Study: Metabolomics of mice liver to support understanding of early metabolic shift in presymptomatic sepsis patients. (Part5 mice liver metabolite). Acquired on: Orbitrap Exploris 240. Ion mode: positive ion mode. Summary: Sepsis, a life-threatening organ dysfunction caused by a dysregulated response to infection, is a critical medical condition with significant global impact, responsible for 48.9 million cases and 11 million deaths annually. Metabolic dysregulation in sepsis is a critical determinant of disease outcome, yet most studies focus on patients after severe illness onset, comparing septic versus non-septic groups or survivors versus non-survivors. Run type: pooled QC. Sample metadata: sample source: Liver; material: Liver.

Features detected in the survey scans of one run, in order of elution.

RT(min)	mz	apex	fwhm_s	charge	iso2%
6.89	443.287	1.2e6	3	-	-
6.89	594.807	1.1e6	3	2	-
6.89	718.721	9.0e5	3	3	-
6.89	575.354	7.6e5	3	2	-
6.89	757.145	7.2e5	3	-	-
6.89	373.245	4.8e5	5	-	-
6.89	781.209	4.7e5	3	-	-
6.89	631.995	4.5e5	3	-	-
6.89	780.980	4.4e5	3	3	-
6.89	403.234	4.2e5	3	-	-
6.89	571.319	4.1e5	5	-	-
6.89	873.987	3.7e5	3	2	-
6.89	781.099	3.6e5	3	-	-
6.89	571.569	3.2e5	3	-	-
6.89	708.401	2.9e5	3	-	-
6.89	741.573	2.0e5	3	-	-
6.89	395.226	1.8e5	3	-	-
6.90	200.128	1.3e6	3	-	-
6.90	316.223	6.6e5	5	-	-
6.90	696.870	6.4e5	3	2	-
6.90	709.383	5.8e5	3	-	-
6.90	756.895	4.8e5	3	2	-
6.90	613.363	4.2e5	3	-	-
6.90	95.085	3.5e5	5	-	-
6.90	741.741	3.4e5	2	-	-
6.90	761.087	3.4e5	3	3	-
6.90	140.107	3.2e5	3	-	-
6.90	338.205	2.8e5	4	-	-
6.90	548.811	2.7e5	3	-	-
6.90	725.574	2.0e5	3	-	-
6.90	807.428	1.7e5	5	-	-
6.90	698.371	1.6e5	3	-	-
6.92	331.163	4.4e5	3	-	-
6.92	696.436	3.8e5	3	-	-
6.92	722.928	2.8e5	5	-	-
6.92	848.723	2.1e5	3	-	-
6.92	403.255	2.0e5	5	-	-
6.92	828.186	1.7e5	7	-	-
6.93	784.752	1.4e6	3	3	-
6.93	146.118	1.1e6	3	-	-
6.93	362.211	5.5e5	3	-	-
6.93	173.081	4.1e5	3	-	-
6.93	786.090	3.0e5	5	-	-
6.93	638.369	3.0e5	4	2	-
6.93	819.957	2.7e5	3	-	-
6.93	763.444	2.5e5	3	-	-
6.93	366.202	2.5e5	5	-	-
6.93	636.695	2.4e5	3	-	-
6.93	648.335	2.1e5	3	-	-
6.93	128.107	1.6e5	3	-	-
6.93	116.986	1.5e5	55	-	-
6.93	686.376	1.4e5	3	-	-
6.94	364.222	6.7e5	6	-	-
6.94	575.337	5.2e5	3	3	-
6.94	665.380	4.9e5	3	3	-
6.94	463.726	4.7e5	3	-	-
6.94	863.430	4.3e5	3	-	-
6.94	340.163	4.1e5	3	-	-
6.94	461.256	4.0e5	2	-	-
6.94	564.300	3.9e5	3	-	-
6.94	665.856	3.2e5	3	-	-
6.94	759.166	2.8e5	5	-	-
6.94	656.015	2.4e5	3	-	-
6.94	548.285	2.2e5	4	-	-
6.94	451.255	1.8e5	3	-	-
6.94	264.873	1.2e5	14	-	-
6.95	733.085	1.2e6	3	3	-
6.95	276.180	9.1e5	3	-	-
6.95	540.213	7.4e5	3	-	-
6.95	360.213	7.3e5	3	-	-
6.95	585.988	7.0e5	3	3	-
6.95	689.711	5.7e5	3	-	-
6.95	343.165	5.6e5	6	-	-
6.95	530.301	5.5e5	3	-	-
6.95	379.249	5.1e5	3	-	-
6.95	812.756	4.7e5	2	-	-
6.95	421.242	4.4e5	3	-	-
6.95	435.260	4.0e5	3	-	-
6.95	526.300	3.5e5	3	-	-
6.95	878.479	3.5e5	4	2	-
6.95	332.218	3.0e5	6	-	-
6.95	498.804	2.7e5	3	-	-
6.95	747.409	2.5e5	5	-	-
6.95	734.421	2.4e5	3	-	-
6.95	408.250	2.3e5	7	-	-
6.95	759.424	2.1e5	4	-	-
6.95	734.659	1.8e5	3	-	-
6.95	754.407	1.8e5	6	-	-
6.95	169.086	1.6e5	20	-	-
6.96	539.645	1.2e6	3	3	-
6.96	808.964	1.2e6	3	2	-
6.96	593.682	7.9e5	3	3	-
6.96	227.175	4.1e5	3	-	-
6.96	294.179	4.0e5	3	-	-
6.96	934.760	2.7e5	4	-	-
6.96	115.075	2.4e5	11	-	-
6.96	614.796	2.0e5	3	-	-
6.96	780.429	1.9e5	7	-	-
6.97	768.701	1.4e6	3	2	-
6.97	180.102	8.8e5	3	-	-
6.97	933.465	8.7e5	3	-	-
6.97	615.364	7.8e5	3	-	-
6.97	933.347	7.6e5	3	-	-
6.97	615.564	6.2e5	3	-	-
6.97	933.287	4.7e5	5	-	-
6.97	771.157	4.3e5	3	-	-
6.97	615.765	3.7e5	3	-	-
6.97	374.229	2.4e5	5	-	-
6.97	380.218	2.3e5	3	-	-
6.97	317.125	2.2e5	5	-	-
6.97	354.285	1.3e5	8	-	-
6.98	933.404	9.1e5	3	-	-
6.98	346.234	7.2e5	3	-	-
6.98	440.266	6.7e5	3	-	-
6.98	933.581	6.4e5	3	-	-
6.98	415.292	6.3e5	3	-	-
6.98	401.262	6.3e5	3	-	-
6.98	639.848	5.8e5	2	-	-
6.98	514.324	5.6e5	3	-	-
6.98	497.790	4.8e5	3	-	-
6.98	798.414	4.2e5	3	2	-
6.98	215.128	2.2e5	3	-	-
6.98	437.273	2.0e5	3	-	-
6.98	737.090	1.8e5	3	-	-
6.99	763.710	1.1e6	3	1	-
6.99	902.291	1.1e6	3	-	-
6.99	311.142	8.2e5	3	-	-
6.99	350.208	7.4e5	3	-	-
6.99	197.117	3.6e5	3	-	-
6.99	632.336	3.5e5	3	-	-
6.99	237.110	2.6e5	3	-	-
6.99	84.960	2.4e5	91	-	-
6.99	666.378	2.3e5	5	-	-
6.99	842.448	2.1e5	9	-	-
6.99	281.196	1.2e5	3	-	-
7.00	708.874	1.4e6	3	-	-
7.00	537.838	1.3e6	3	2	-
7.00	708.803	1.3e6	3	-	-
7.00	827.185	1.2e6	3	-	-
7.00	320.207	1.2e6	3	-	-
7.00	902.201	1.2e6	3	-	-
7.00	708.946	1.0e6	3	-	-
7.00	826.603	1.0e6	3	-	-
7.00	827.268	9.8e5	3	-	-
7.00	709.090	9.7e5	3	-	-
7.00	901.747	9.6e5	3	-	-
7.00	618.888	9.3e5	3	2	-
7.00	366.237	9.0e5	3	-	-
7.00	763.786	8.7e5	3	-	-
7.00	823.796	8.5e5	3	3	-
7.00	708.732	8.0e5	3	-	-
7.00	709.017	7.8e5	3	-	-
7.00	709.160	7.1e5	3	-	-
7.00	618.851	7.1e5	3	-	-
7.00	765.172	5.2e5	3	-	-
7.00	765.093	5.1e5	4	-	-
7.00	767.550	4.6e5	3	-	-
7.00	767.474	4.6e5	3	-	-
7.00	708.661	4.5e5	3	-	-
7.00	767.626	4.3e5	3	-	-
7.00	828.766	4.3e5	3	-	-
7.00	831.426	4.0e5	3	-	-
7.00	831.346	4.0e5	3	-	-
7.00	557.283	4.0e5	3	2	-
7.00	765.016	3.7e5	4	-	-
7.00	213.160	3.4e5	4	-	-
7.00	704.406	3.3e5	3	-	-
7.00	828.599	3.3e5	5	3	-
7.00	902.382	3.2e5	3	-	-
7.00	767.394	3.0e5	3	-	-
7.00	827.437	2.9e5	3	-	-
7.00	831.177	2.6e5	4	-	-
7.00	902.474	2.6e5	3	-	-
7.00	661.884	2.4e5	4	-	-
7.00	764.863	2.3e5	3	-	-
7.00	580.343	1.8e5	3	-	-
7.00	763.939	1.6e5	5	-	-
7.02	423.275	7.4e5	3	-	-
7.02	772.707	6.4e5	2	-	-
7.02	417.250	6.3e5	2	-	-
7.02	299.110	5.9e5	3	-	-
7.02	772.455	5.4e5	3	-	-
7.02	828.684	4.5e5	3	-	-
7.02	826.521	3.8e5	3	-	-
7.02	712.869	1.9e5	4	-	-
7.02	766.631	1.2e5	3	-	-
7.03	783.434	1.3e6	3	2	-
7.03	626.949	1.2e6	3	-	-
7.03	627.551	1.2e6	4	-	-
7.03	627.751	7.0e5	3	-	-
7.03	227.212	6.7e5	3	-	-
7.03	390.740	5.3e5	3	-	-
7.03	522.792	4.3e5	3	3	-
7.03	522.959	4.1e5	3	-	-
7.03	789.428	3.0e5	7	-	-
7.03	747.620	2.7e5	3	-	-
7.03	752.411	2.5e5	6	3	-
7.03	753.406	2.3e5	3	-	-
7.03	830.435	1.8e5	3	-	-
7.03	780.178	1.7e5	3	-	-
